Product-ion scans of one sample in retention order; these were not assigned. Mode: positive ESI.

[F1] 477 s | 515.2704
pic 105.002 / 16 | pic 115.021 / 41 | pic 116.054 / 13 | pic 119.020 / 20 | pic 133.031 / 44 | pic 143.016 / 100 | pic 144.023 / 15 | pic 255.119 / 12 | pic 255.227 / 13 | pic 370.063 / 15

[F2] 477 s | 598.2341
pic 133.083 / 100 | pic 195.004 / 45 | pic 197.008 / 47 | pic 404.758 / 45 | pic 412.188 / 53 | pic 419.224 / 47 | pic 505.340 / 67 | pic 511.841 / 55 | pic 537.379 / 78 | pic 587.283 / 45

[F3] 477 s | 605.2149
pic 164.986 / 16 | pic 258.919 / 14 | pic 537.388 / 100 | pic 538.396 / 34 | pic 539.391 / 18 | pic 576.376 / 16 | pic 603.229 / 14 | pic 603.385 / 21 | pic 603.400 / 15 | pic 603.429 / 15

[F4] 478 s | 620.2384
pic 224.941 / 24 | pic 240.956 / 100 | pic 242.956 / 35 | pic 409.140 / 27 | pic 411.132 / 38 | pic 537.387 / 57 | pic 538.392 / 23 | pic 577.333 / 46 | pic 579.330 / 30 | pic 618.464 / 27

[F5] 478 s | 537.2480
pic 145.013 / 34 | pic 177.122 / 28 | pic 250.040 / 27 | pic 303.975 / 24 | pic 369.208 / 100 | pic 370.214 / 39 | pic 429.486 / 25 | pic 498.992 / 27 | pic 513.280 / 36 | pic 529.077 / 27

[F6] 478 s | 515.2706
pic 115.020 / 36 | pic 119.019 / 14 | pic 143.017 / 100 | pic 144.015 / 12 | pic 145.018 / 13 | pic 158.960 / 12 | pic 161.026 / 19 | pic 244.083 / 12 | pic 251.149 / 15 | pic 513.387 / 17

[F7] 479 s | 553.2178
pic 147.077 / 21 | pic 190.051 / 23 | pic 241.163 / 21 | pic 326.308 / 22 | pic 535.335 / 22 | pic 550.624 / 100 | pic 551.365 / 23 | pic 551.409 / 44 | pic 551.638 / 35 | pic 551.704 / 29

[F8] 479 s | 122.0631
pic 106.063 / 100 | pic 107.075 / 71 | pic 108.079 / 27 | pic 120.094 / 11

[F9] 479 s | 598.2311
pic 171.063 / 67 | pic 178.997 / 58 | pic 213.009 / 67 | pic 222.138 / 76 | pic 421.988 / 60 | pic 450.386 / 84 | pic 537.405 / 66 | pic 538.390 / 75 | pic 595.378 / 100 | pic 596.388 / 75

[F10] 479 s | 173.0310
pic 117.058 / 24 | pic 125.939 / 24 | pic 127.052 / 24 | pic 128.061 / 29 | pic 145.076 / 41 | pic 146.094 / 26 | pic 155.058 / 39 | pic 156.091 / 31 | pic 159.095 / 100 | pic 160.097 / 26

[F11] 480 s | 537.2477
pic 151.976 / 27 | pic 200.102 / 27 | pic 216.902 / 25 | pic 271.157 / 23 | pic 292.258 / 23 | pic 369.205 / 100 | pic 370.209 / 33 | pic 433.290 / 24 | pic 488.055 / 25 | pic 535.391 / 53

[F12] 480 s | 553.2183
pic 225.103 / 54 | pic 296.329 / 63 | pic 313.176 / 87 | pic 344.417 / 60 | pic 350.308 / 55 | pic 529.527 / 55 | pic 550.628 / 100 | pic 551.351 / 79 | pic 551.408 / 78 | pic 551.635 / 87

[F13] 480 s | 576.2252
pic 240.957 / 70 | pic 253.137 / 50 | pic 301.161 / 56 | pic 329.242 / 48 | pic 371.160 / 48 | pic 409.146 / 92 | pic 556.320 / 56 | pic 573.314 / 53 | pic 573.424 / 100 | pic 574.029 / 47

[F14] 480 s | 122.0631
pic 106.064 / 99 | pic 107.072 / 100 | pic 108.069 / 28

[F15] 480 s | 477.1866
pic 125.060 / 26 | pic 135.045 / 26 | pic 153.055 / 100 | pic 171.064 / 71 | pic 172.120 / 48 | pic 196.205 / 23 | pic 305.177 / 49 | pic 387.247 / 30 | pic 442.837 / 27 | pic 475.424 / 27

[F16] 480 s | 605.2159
pic 179.003 / 21 | pic 215.985 / 19 | pic 254.253 / 20 | pic 285.019 / 30 | pic 332.823 / 20 | pic 537.276 / 20 | pic 537.388 / 100 | pic 538.408 / 34 | pic 603.405 / 30 | pic 603.444 / 29

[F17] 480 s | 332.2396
pic 96.078 / 42 | pic 129.985 / 30 | pic 162.121 / 15 | pic 240.265 / 100 | pic 241.275 / 33 | pic 258.098 / 29 | pic 274.148 / 9 | pic 300.150 / 31 | pic 318.206 / 39 | pic 330.304 / 35

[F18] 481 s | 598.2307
pic 116.055 / 84 | pic 158.958 / 80 | pic 177.117 / 69 | pic 179.005 / 97 | pic 210.989 / 100 | pic 226.952 / 77 | pic 230.987 / 81 | pic 407.017 / 81 | pic 539.391 / 70 | pic 576.344 / 86

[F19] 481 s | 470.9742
pic 116.053 / 35 | pic 172.115 / 100 | pic 173.117 / 31 | pic 174.122 / 13 | pic 180.048 / 12 | pic 182.949 / 13 | pic 197.982 / 12 | pic 217.949 / 11 | pic 268.020 / 11 | pic 370.880 / 14

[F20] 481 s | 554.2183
pic 192.948 / 72 | pic 293.133 / 66 | pic 326.312 / 67 | pic 372.657 / 67 | pic 420.265 / 80 | pic 464.116 / 64 | pic 486.341 / 68 | pic 513.452 / 75 | pic 551.407 / 100 | pic 551.930 / 75

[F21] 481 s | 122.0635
pic 106.065 / 71 | pic 107.074 / 100 | pic 120.081 / 37

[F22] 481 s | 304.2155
pic 165.834 / 20 | pic 175.060 / 24 | pic 192.926 / 26 | pic 212.141 / 24 | pic 212.236 / 100 | pic 213.236 / 34 | pic 219.990 / 27 | pic 228.902 / 33 | pic 287.140 / 25 | pic 302.198 / 24

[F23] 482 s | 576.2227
pic 118.031 / 67 | pic 129.955 / 83 | pic 144.092 / 71 | pic 168.938 / 94 | pic 240.958 / 100 | pic 241.956 / 74 | pic 242.955 / 96 | pic 480.233 / 72 | pic 505.433 / 71 | pic 551.289 / 90

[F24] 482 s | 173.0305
pic 115.060 / 48 | pic 118.059 / 42 | pic 128.063 / 26 | pic 132.085 / 28 | pic 148.953 / 10 | pic 154.081 / 59 | pic 156.081 / 34 | pic 158.096 / 14 | pic 159.093 / 100 | pic 160.098 / 46

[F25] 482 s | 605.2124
pic 198.997 / 20 | pic 262.171 / 20 | pic 288.159 / 20 | pic 537.391 / 100 | pic 538.388 / 30 | pic 538.398 / 21 | pic 539.400 / 41 | pic 602.426 / 20 | pic 603.409 / 34 | pic 603.560 / 21

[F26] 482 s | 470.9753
pic 116.053 / 84 | pic 118.053 / 24 | pic 128.147 / 16 | pic 146.910 / 15 | pic 172.113 / 100 | pic 173.121 / 23 | pic 174.103 / 14 | pic 197.982 / 15 | pic 246.825 / 17 | pic 385.295 / 17

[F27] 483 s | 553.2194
pic 156.098 / 36 | pic 200.871 / 31 | pic 204.117 / 33 | pic 456.662 / 35 | pic 519.830 / 31 | pic 523.608 / 42 | pic 550.295 / 36 | pic 550.632 / 100 | pic 551.613 / 53 | pic 551.645 / 43

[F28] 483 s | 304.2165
pic 122.092 / 25 | pic 155.043 / 5 | pic 161.131 / 26 | pic 162.961 / 39 | pic 212.238 / 100 | pic 231.105 / 26 | pic 287.126 / 39 | pic 288.217 / 36 | pic 302.146 / 28 | pic 302.191 / 26

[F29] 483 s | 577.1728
pic 170.937 / 34 | pic 240.956 / 100 | pic 510.336 / 33 | pic 533.362 / 35 | pic 552.889 / 33 | pic 574.395 / 42 | pic 574.429 / 51 | pic 575.378 / 51 | pic 575.410 / 86 | pic 575.418 / 49

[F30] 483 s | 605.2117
pic 158.958 / 61 | pic 164.987 / 33 | pic 265.994 / 40 | pic 488.319 / 36 | pic 537.389 / 73 | pic 538.403 / 100 | pic 539.389 / 60 | pic 553.366 / 39 | pic 602.481 / 58 | pic 603.421 / 42

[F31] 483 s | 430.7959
pic 145.080 / 47 | pic 152.182 / 41 | pic 158.962 / 100 | pic 210.100 / 39 | pic 226.952 / 39 | pic 311.298 / 57 | pic 312.291 / 45 | pic 391.256 / 51 | pic 429.219 / 46 | pic 429.256 / 53

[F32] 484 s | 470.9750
pic 116.051 / 31 | pic 122.092 / 11 | pic 128.139 / 17 | pic 172.115 / 100 | pic 173.119 / 10 | pic 174.111 / 28 | pic 184.890 / 11 | pic 204.091 / 13 | pic 218.082 / 9 | pic 286.036 / 10

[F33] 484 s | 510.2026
pic 133.979 / 77 | pic 138.872 / 87 | pic 172.112 / 90 | pic 172.860 / 73 | pic 184.892 / 94 | pic 307.794 / 87 | pic 377.224 / 100 | pic 398.847 / 79 | pic 507.327 / 98 | pic 507.493 / 88

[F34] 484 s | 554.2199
pic 299.353 / 100 | pic 388.168 / 53 | pic 466.275 / 56 | pic 472.337 / 68 | pic 518.809 / 51 | pic 521.642 / 53 | pic 551.394 / 53 | pic 551.639 / 83 | pic 552.375 / 92 | pic 552.630 / 65

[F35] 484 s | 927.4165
pic 124.048 / 3 | pic 226.032 / 3 | pic 226.944 / 4 | pic 233.085 / 3 | pic 256.004 / 4 | pic 413.262 / 20 | pic 537.394 / 100 | pic 538.398 / 41 | pic 539.385 / 8 | pic 540.393 / 6

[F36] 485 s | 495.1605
pic 135.002 / 86 | pic 158.963 / 100 | pic 172.115 / 79 | pic 266.172 / 75 | pic 293.235 / 67 | pic 331.212 / 68 | pic 371.432 / 86 | pic 390.788 / 89 | pic 427.003 / 81 | pic 455.359 / 67

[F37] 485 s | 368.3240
pic 96.920 / 75 | pic 101.039 / 75 | pic 135.117 / 87 | pic 169.159 / 85 | pic 175.123 / 74 | pic 179.027 / 81 | pic 196.972 / 72 | pic 307.079 / 75 | pic 325.317 / 92 | pic 366.154 / 100

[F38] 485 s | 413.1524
pic 98.979 / 36 | pic 137.005 / 35 | pic 156.014 / 43 | pic 171.001 / 62 | pic 181.035 / 36 | pic 184.884 / 49 | pic 189.018 / 100 | pic 235.110 / 37 | pic 267.971 / 42 | pic 301.142 / 67

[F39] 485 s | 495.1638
pic 108.082 / 56 | pic 158.965 / 74 | pic 184.887 / 65 | pic 301.140 / 51 | pic 307.808 / 48 | pic 317.730 / 51 | pic 351.101 / 39 | pic 357.142 / 44 | pic 371.156 / 61 | pic 493.318 / 100

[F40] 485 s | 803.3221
pic 171.003 / 4 | pic 189.016 / 7 | pic 211.003 / 4 | pic 226.949 / 5 | pic 301.140 / 19 | pic 366.436 / 5 | pic 411.869 / 4 | pic 413.265 / 100 | pic 414.267 / 20 | pic 415.273 / 5

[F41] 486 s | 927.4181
pic 226.950 / 7 | pic 301.140 / 5 | pic 413.266 / 14 | pic 414.267 / 6 | pic 535.469 / 5 | pic 537.394 / 100 | pic 538.396 / 46 | pic 539.391 / 12 | pic 540.391 / 4 | pic 924.035 / 4

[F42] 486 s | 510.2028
pic 122.094 / 100 | pic 172.112 / 61 | pic 173.119 / 59 | pic 208.137 / 64 | pic 315.192 / 59 | pic 371.162 / 86 | pic 373.172 / 57 | pic 453.784 / 58 | pic 477.789 / 63 | pic 507.325 / 60

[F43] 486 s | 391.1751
pic 101.065 / 5 | pic 121.026 / 13 | pic 133.103 / 5 | pic 149.023 / 100 | pic 150.027 / 10 | pic 167.028 / 5 | pic 184.892 / 6 | pic 185.892 / 5 | pic 192.976 / 6 | pic 271.281 / 6

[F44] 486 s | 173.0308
pic 115.053 / 59 | pic 128.052 / 56 | pic 131.085 / 41 | pic 146.106 / 38 | pic 156.080 / 100 | pic 158.099 / 41 | pic 159.095 / 59 | pic 159.956 / 47 | pic 160.102 / 49 | pic 170.092 / 44

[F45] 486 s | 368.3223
pic 107.070 / 48 | pic 124.949 / 34 | pic 129.054 / 97 | pic 160.132 / 54 | pic 184.888 / 42 | pic 185.884 / 30 | pic 231.947 / 36 | pic 298.335 / 38 | pic 324.317 / 100 | pic 342.193 / 38

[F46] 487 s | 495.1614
pic 107.972 / 69 | pic 115.963 / 80 | pic 133.096 / 62 | pic 173.156 / 80 | pic 184.892 / 67 | pic 220.974 / 85 | pic 310.127 / 79 | pic 363.785 / 84 | pic 465.540 / 64 | pic 493.308 / 100

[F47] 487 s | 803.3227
pic 157.104 / 16 | pic 167.033 / 16 | pic 227.957 / 17 | pic 243.931 / 15 | pic 301.139 / 41 | pic 317.163 / 20 | pic 375.074 / 19 | pic 413.265 / 100 | pic 414.268 / 46 | pic 537.407 / 26

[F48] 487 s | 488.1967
pic 122.098 / 70 | pic 142.931 / 73 | pic 158.966 / 71 | pic 203.070 / 80 | pic 252.966 / 68 | pic 393.219 / 87 | pic 418.235 / 86 | pic 481.250 / 66 | pic 485.337 / 75 | pic 486.390 / 100

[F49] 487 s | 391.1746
pic 100.021 / 8 | pic 121.028 / 8 | pic 128.020 / 10 | pic 149.022 / 100 | pic 149.133 / 13 | pic 150.023 / 19 | pic 167.030 / 8 | pic 184.890 / 16 | pic 199.081 / 8 | pic 305.160 / 10

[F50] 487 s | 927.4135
pic 132.988 / 13 | pic 269.122 / 11 | pic 312.846 / 12 | pic 320.859 / 11 | pic 537.395 / 100 | pic 538.392 / 69 | pic 539.403 / 46 | pic 540.404 / 14 | pic 895.496 / 11 | pic 925.626 / 21

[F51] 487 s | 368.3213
pic 99.042 / 81 | pic 129.985 / 78 | pic 148.192 / 72 | pic 149.141 / 87 | pic 190.062 / 9 | pic 222.794 / 19 | pic 256.300 / 72 | pic 311.155 / 63 | pic 324.329 / 100 | pic 349.277 / 50

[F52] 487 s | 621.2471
pic 147.113 / 36 | pic 200.093 / 41 | pic 239.208 / 35 | pic 269.243 / 39 | pic 304.913 / 39 | pic 309.329 / 36 | pic 537.378 / 43 | pic 617.469 / 36 | pic 619.447 / 100 | pic 619.543 / 38

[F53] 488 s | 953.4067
pic 163.112 / 66 | pic 205.127 / 49 | pic 226.951 / 75 | pic 320.860 / 48 | pic 465.201 / 52 | pic 537.386 / 47 | pic 675.355 / 63 | pic 676.365 / 100 | pic 733.431 / 48 | pic 951.667 / 58

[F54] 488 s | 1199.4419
pic 214.047 / 51 | pic 219.172 / 100 | pic 220.184 / 54 | pic 352.819 / 54 | pic 392.068 / 54 | pic 564.220 / 78 | pic 674.102 / 55 | pic 677.336 / 52 | pic 686.430 / 52 | pic 999.631 / 53

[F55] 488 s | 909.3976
pic 158.961 / 40 | pic 175.956 / 37 | pic 226.948 / 100 | pic 227.952 / 41 | pic 276.132 / 37 | pic 353.878 / 42 | pic 372.154 / 39 | pic 537.398 / 37 | pic 607.182 / 37 | pic 906.612 / 42

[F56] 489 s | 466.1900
pic 107.972 / 46 | pic 129.985 / 100 | pic 134.995 / 48 | pic 135.011 / 69 | pic 158.979 / 51 | pic 173.075 / 44 | pic 278.100 / 58 | pic 328.931 / 39 | pic 336.092 / 43 | pic 463.311 / 59

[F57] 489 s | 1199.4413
pic 219.175 / 100 | pic 226.953 / 27 | pic 538.117 / 28 | pic 558.806 / 31 | pic 559.135 / 31 | pic 809.888 / 32 | pic 921.587 / 39 | pic 922.563 / 64 | pic 922.628 / 45 | pic 923.580 / 28

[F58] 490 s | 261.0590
pic 133.057 / 67 | pic 219.082 / 94 | pic 220.102 / 80 | pic 245.115 / 80 | pic 247.131 / 84 | pic 248.121 / 71 | pic 256.119 / 100

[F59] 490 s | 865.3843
pic 226.943 / 100 | pic 302.157 / 56 | pic 318.859 / 51 | pic 416.219 / 51 | pic 443.193 / 50 | pic 471.097 / 58 | pic 665.541 / 57 | pic 842.084 / 54 | pic 858.695 / 51 | pic 860.959 / 56

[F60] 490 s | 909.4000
pic 158.966 / 75 | pic 205.105 / 87 | pic 243.941 / 83 | pic 311.110 / 87 | pic 329.231 / 83 | pic 351.120 / 79 | pic 401.938 / 100 | pic 494.756 / 83 | pic 905.588 / 94 | pic 906.625 / 91

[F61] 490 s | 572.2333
pic 129.151 / 46 | pic 193.158 / 46 | pic 202.122 / 100 | pic 220.137 / 58 | pic 248.122 / 84 | pic 252.169 / 47 | pic 513.375 / 49 | pic 533.353 / 57 | pic 555.423 / 50 | pic 570.302 / 49

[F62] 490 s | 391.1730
pic 104.990 / 28 | pic 129.985 / 32 | pic 137.009 / 38 | pic 149.024 / 100 | pic 159.107 / 27 | pic 186.887 / 35 | pic 226.955 / 27 | pic 247.197 / 33 | pic 278.186 / 33 | pic 389.247 / 27

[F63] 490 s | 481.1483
pic 95.088 / 70 | pic 145.964 / 100 | pic 172.113 / 82 | pic 242.839 / 74 | pic 248.984 / 70 | pic 315.174 / 77 | pic 405.320 / 75 | pic 427.061 / 63 | pic 446.043 / 95 | pic 479.240 / 63

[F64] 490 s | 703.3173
pic 133.020 / 89 | pic 151.150 / 69 | pic 213.114 / 77 | pic 226.947 / 100 | pic 445.850 / 70 | pic 479.247 / 64 | pic 479.274 / 96 | pic 591.389 / 74 | pic 634.424 / 67 | pic 699.981 / 66

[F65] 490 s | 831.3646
pic 147.104 / 45 | pic 431.415 / 39 | pic 435.198 / 39 | pic 495.230 / 43 | pic 499.571 / 37 | pic 607.358 / 61 | pic 608.335 / 43 | pic 719.473 / 56 | pic 827.719 / 56 | pic 829.603 / 100

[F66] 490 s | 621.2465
pic 107.049 / 61 | pic 232.135 / 60 | pic 311.292 / 66 | pic 323.067 / 53 | pic 340.352 / 55 | pic 349.188 / 57 | pic 542.382 / 54 | pic 601.335 / 61 | pic 619.311 / 50 | pic 619.416 / 100

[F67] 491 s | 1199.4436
pic 219.173 / 100 | pic 220.176 / 35 | pic 221.184 / 35 | pic 226.953 / 41 | pic 424.219 / 36 | pic 563.855 / 36 | pic 900.617 / 50 | pic 921.581 / 60 | pic 922.582 / 51 | pic 1129.722 / 41

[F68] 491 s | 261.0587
pic 173.103 / 100 | pic 202.077 / 98 | pic 218.090 / 98 | pic 246.121 / 79 | pic 247.106 / 74 | pic 259.102 / 91 | pic 259.128 / 77

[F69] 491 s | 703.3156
pic 158.966 / 54 | pic 175.998 / 60 | pic 226.952 / 100 | pic 376.717 / 53 | pic 479.254 / 83 | pic 502.176 / 59 | pic 592.390 / 95 | pic 607.676 / 54 | pic 657.376 / 69 | pic 700.396 / 64

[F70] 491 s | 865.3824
pic 129.985 / 56 | pic 160.062 / 51 | pic 167.058 / 55 | pic 193.108 / 50 | pic 226.946 / 100 | pic 265.098 / 48 | pic 269.870 / 48 | pic 311.120 / 48 | pic 318.170 / 55 | pic 862.549 / 70

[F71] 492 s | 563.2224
pic 105.037 / 25 | pic 134.995 / 26 | pic 158.968 / 24 | pic 215.117 / 26 | pic 318.184 / 33 | pic 327.197 / 25 | pic 369.206 / 26 | pic 399.304 / 26 | pic 445.185 / 29 | pic 561.393 / 100

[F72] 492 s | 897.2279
pic 149.059 / 38 | pic 163.110 / 84 | pic 415.179 / 41 | pic 563.225 / 100 | pic 570.196 / 25 | pic 619.290 / 63 | pic 620.290 / 39 | pic 675.354 / 48 | pic 676.356 / 41 | pic 731.419 / 28

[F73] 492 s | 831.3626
pic 334.164 / 44 | pic 557.850 / 50 | pic 564.952 / 48 | pic 608.354 / 79 | pic 719.474 / 100 | pic 729.483 / 47 | pic 827.529 / 46 | pic 827.683 / 52 | pic 829.560 / 61 | pic 829.605 / 67

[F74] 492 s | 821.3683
pic 107.963 / 80 | pic 183.221 / 87 | pic 226.950 / 87 | pic 348.867 / 80 | pic 459.099 / 89 | pic 549.328 / 89 | pic 653.091 / 80 | pic 727.859 / 82 | pic 818.570 / 89 | pic 819.596 / 100

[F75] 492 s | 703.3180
pic 121.106 / 53 | pic 158.966 / 49 | pic 226.952 / 70 | pic 367.133 / 49 | pic 424.215 / 48 | pic 447.304 / 48 | pic 479.259 / 88 | pic 518.320 / 72 | pic 591.373 / 100 | pic 669.958 / 51

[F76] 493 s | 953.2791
pic 107.048 / 47 | pic 149.058 / 31 | pic 163.112 / 100 | pic 415.170 / 23 | pic 471.235 / 20 | pic 563.225 / 69 | pic 564.226 / 36 | pic 619.289 / 42 | pic 675.341 / 46 | pic 731.408 / 21

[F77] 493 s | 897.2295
pic 107.049 / 80 | pic 163.107 / 100 | pic 219.178 / 32 | pic 415.169 / 37 | pic 416.182 / 34 | pic 563.226 / 60 | pic 564.227 / 42 | pic 619.287 / 74 | pic 675.345 / 76 | pic 676.367 / 30

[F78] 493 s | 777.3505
pic 174.878 / 52 | pic 210.998 / 50 | pic 267.082 / 48 | pic 285.103 / 50 | pic 326.096 / 48 | pic 492.734 / 57 | pic 537.322 / 60 | pic 719.512 / 49 | pic 775.519 / 100 | pic 775.540 / 73

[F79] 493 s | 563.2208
pic 158.966 / 36 | pic 170.147 / 25 | pic 195.102 / 25 | pic 312.322 / 24 | pic 420.040 / 21 | pic 515.442 / 23 | pic 560.394 / 62 | pic 561.357 / 55 | pic 561.390 / 100 | pic 563.222 / 25

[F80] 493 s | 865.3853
pic 137.961 / 76 | pic 184.884 / 81 | pic 219.087 / 81 | pic 227.021 / 71 | pic 284.928 / 81 | pic 305.108 / 90 | pic 777.577 / 72 | pic 795.533 / 100 | pic 810.544 / 97 | pic 863.562 / 95

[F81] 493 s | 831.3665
pic 239.848 / 85 | pic 495.225 / 95 | pic 533.270 / 69 | pic 551.278 / 79 | pic 589.344 / 100 | pic 639.471 / 66 | pic 726.351 / 71 | pic 776.526 / 73 | pic 829.601 / 100 | pic 829.679 / 71

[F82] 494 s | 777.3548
pic 226.952 / 100 | pic 250.178 / 62 | pic 282.979 / 57 | pic 584.976 / 58 | pic 663.416 / 66 | pic 692.460 / 61 | pic 696.929 / 53 | pic 733.471 / 67 | pic 750.499 / 55 | pic 775.526 / 73

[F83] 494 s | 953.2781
pic 107.050 / 47 | pic 163.112 / 62 | pic 164.113 / 53 | pic 563.230 / 100 | pic 619.293 / 70 | pic 620.282 / 37 | pic 675.351 / 90 | pic 676.353 / 66 | pic 711.295 / 38 | pic 731.406 / 53

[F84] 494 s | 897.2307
pic 107.051 / 41 | pic 149.060 / 57 | pic 163.110 / 87 | pic 219.171 / 42 | pic 415.170 / 60 | pic 563.226 / 100 | pic 564.226 / 75 | pic 619.288 / 92 | pic 675.349 / 63 | pic 676.354 / 84

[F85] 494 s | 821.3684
pic 305.188 / 73 | pic 353.784 / 82 | pic 362.909 / 70 | pic 477.304 / 87 | pic 532.305 / 89 | pic 592.315 / 80 | pic 708.462 / 71 | pic 734.565 / 100 | pic 817.575 / 89 | pic 818.570 / 91

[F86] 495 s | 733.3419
pic 147.048 / 58 | pic 163.112 / 100 | pic 164.113 / 68 | pic 180.796 / 46 | pic 357.150 / 47 | pic 378.125 / 47 | pic 485.652 / 43 | pic 607.431 / 57 | pic 650.454 / 45 | pic 731.424 / 65

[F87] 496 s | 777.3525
pic 195.066 / 28 | pic 300.757 / 30 | pic 351.187 / 30 | pic 378.330 / 34 | pic 511.118 / 28 | pic 567.912 / 34 | pic 738.654 / 28 | pic 775.390 / 32 | pic 775.524 / 100 | pic 775.633 / 39

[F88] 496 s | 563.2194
pic 158.963 / 73 | pic 191.177 / 61 | pic 209.045 / 64 | pic 213.864 / 54 | pic 222.052 / 73 | pic 223.136 / 72 | pic 279.282 / 61 | pic 369.195 / 55 | pic 493.247 / 59 | pic 561.391 / 100

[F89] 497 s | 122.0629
pic 99.868 / 59 | pic 106.064 / 93 | pic 106.100 / 16 | pic 107.071 / 100

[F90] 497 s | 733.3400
pic 125.114 / 68 | pic 147.083 / 69 | pic 163.110 / 100 | pic 379.232 / 56 | pic 392.225 / 62 | pic 431.063 / 57 | pic 530.323 / 57 | pic 533.362 / 65 | pic 682.654 / 70 | pic 731.572 / 64

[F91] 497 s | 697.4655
pic 141.062 / 11 | pic 141.182 / 10 | pic 213.009 / 10 | pic 310.337 / 9 | pic 311.306 / 26 | pic 360.324 / 100 | pic 361.328 / 48 | pic 362.331 / 10 | pic 527.252 / 12 | pic 694.897 / 11

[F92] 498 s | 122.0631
pic 106.066 / 100 | pic 106.087 / 35 | pic 107.072 / 91 | pic 107.961 / 30 | pic 108.074 / 43 | pic 120.083 / 31

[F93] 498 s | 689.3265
pic 128.110 / 94 | pic 211.061 / 98 | pic 216.922 / 90 | pic 223.032 / 96 | pic 253.117 / 100 | pic 262.141 / 98 | pic 309.272 / 98 | pic 354.181 / 96 | pic 575.896 / 86 | pic 687.427 / 86

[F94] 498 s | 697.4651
pic 149.072 / 30 | pic 181.042 / 26 | pic 233.824 / 27 | pic 261.842 / 29 | pic 311.293 / 54 | pic 329.183 / 31 | pic 360.319 / 100 | pic 361.320 / 45 | pic 373.091 / 31 | pic 394.881 / 27

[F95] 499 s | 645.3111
pic 121.014 / 77 | pic 138.010 / 64 | pic 153.001 / 85 | pic 171.017 / 51 | pic 373.294 / 81 | pic 391.302 / 66 | pic 603.403 / 57 | pic 642.419 / 87 | pic 642.926 / 100 | pic 643.571 / 63

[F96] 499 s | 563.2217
pic 102.092 / 40 | pic 173.078 / 52 | pic 281.294 / 78 | pic 290.681 / 53 | pic 313.078 / 44 | pic 409.018 / 49 | pic 538.637 / 47 | pic 560.396 / 41 | pic 561.393 / 100 | pic 561.448 / 40

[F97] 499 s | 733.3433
pic 143.009 / 42 | pic 158.963 / 100 | pic 163.111 / 79 | pic 164.124 / 46 | pic 226.948 / 45 | pic 301.126 / 44 | pic 365.202 / 44 | pic 575.220 / 50 | pic 729.503 / 49 | pic 730.538 / 42

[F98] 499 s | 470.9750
pic 116.053 / 38 | pic 117.060 / 21 | pic 128.143 / 12 | pic 130.162 / 12 | pic 139.158 / 11 | pic 172.114 / 100 | pic 172.156 / 11 | pic 173.123 / 45 | pic 346.192 / 13 | pic 468.468 / 11

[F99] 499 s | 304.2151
pic 117.067 / 22 | pic 163.069 / 17 | pic 198.996 / 18 | pic 212.236 / 100 | pic 232.265 / 18 | pic 241.107 / 18 | pic 260.135 / 25 | pic 287.153 / 18 | pic 288.165 / 20 | pic 289.126 / 24

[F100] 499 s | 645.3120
pic 118.995 / 48 | pic 121.014 / 79 | pic 137.011 / 100 | pic 155.026 / 62 | pic 180.184 / 57 | pic 391.308 / 64 | pic 465.758 / 53 | pic 561.376 / 76 | pic 641.929 / 51 | pic 642.428 / 87

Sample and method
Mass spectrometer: maXis
Preparation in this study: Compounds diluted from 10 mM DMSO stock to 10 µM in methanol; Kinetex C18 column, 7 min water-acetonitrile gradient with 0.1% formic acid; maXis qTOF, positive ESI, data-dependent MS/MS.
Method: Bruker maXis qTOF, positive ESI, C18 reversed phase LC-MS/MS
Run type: standard
Material: natural product library compound MLS001141366
Data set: NIH Natural Products Library
Accession: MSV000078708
